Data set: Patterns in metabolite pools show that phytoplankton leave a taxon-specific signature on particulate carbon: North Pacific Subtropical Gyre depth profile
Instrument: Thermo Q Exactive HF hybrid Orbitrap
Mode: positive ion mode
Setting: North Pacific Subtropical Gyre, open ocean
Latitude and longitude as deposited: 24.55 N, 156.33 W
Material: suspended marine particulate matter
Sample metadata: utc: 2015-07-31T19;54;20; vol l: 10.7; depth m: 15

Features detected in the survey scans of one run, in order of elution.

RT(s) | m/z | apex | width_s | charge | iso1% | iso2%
35 | 157.046 | 2.4e5 | 1 | - | - | -
35 | 139.035 | 2.1e5 | 1 | - | - | -
35 | 170.041 | 1.9e5 | 1 | - | - | -
35 | 328.463 | 6.1e5 | 1 | - | - | -
35 | 267.994 | 6.0e5 | 1 | - | - | -
35 | 274.460 | 5.9e5 | 1 | - | - | -
35 | 388.431 | 5.9e5 | 1 | - | - | -
35 | 351.955 | 5.8e5 | 2 | - | - | -
35 | 273.962 | 5.4e5 | 2 | - | - | -
35 | 261.461 | 5.1e5 | 2 | - | - | -
35 | 361.937 | 4.9e5 | 1 | - | - | -
35 | 225.987 | 4.9e5 | 1 | - | - | -
35 | 103.051 | 4.7e5 | 3 | - | - | -
35 | 379.947 | 4.4e5 | 1 | - | - | -
35 | 188.987 | 4.4e5 | 1 | - | - | -
35 | 279.978 | 4.1e5 | 1 | - | - | -
35 | 389.929 | 3.8e5 | 1 | - | - | -
35 | 213.001 | 3.5e5 | 1 | - | - | -
35 | 340.945 | 6.3e5 | 2 | - | - | -
35 | 330.941 | 5.4e5 | 2 | - | - | -
35 | 310.951 | 5.2e5 | 2 | 3 | 85 | -
35 | 178.983 | 4.9e5 | 1 | - | - | -
35 | 331.441 | 4.6e5 | 2 | - | - | -
36 | 352.453 | 5.9e5 | 2 | 2 | 56 | -
36 | 292.461 | 5.6e5 | 3 | - | - | -
36 | 311.999 | 5.6e5 | 3 | - | - | -
36 | 265.967 | 5.4e5 | 3 | - | - | -
36 | 366.925 | 5.4e5 | 2 | 2 | 53 | -
36 | 391.908 | 5.3e5 | 2 | - | - | -
36 | 281.451 | 4.2e5 | 2 | - | - | -
36 | 333.430 | 4.1e5 | 2 | - | - | -
36 | 284.004 | 3.9e5 | 3 | - | - | -
36 | 469.888 | 3.7e5 | 2 | - | - | -
36 | 260.988 | 3.7e5 | 3 | - | - | -
36 | 222.645 | 3.3e5 | 3 | - | - | -
36 | 304.467 | 3.3e5 | 3 | - | - | -
36 | 95.546 | 6.2e5 | 2 | - | - | -
36 | 282.956 | 6.0e5 | 2 | - | - | -
36 | 114.498 | 5.9e5 | 2 | - | - | -
36 | 149.008 | 5.5e5 | 3 | - | - | -
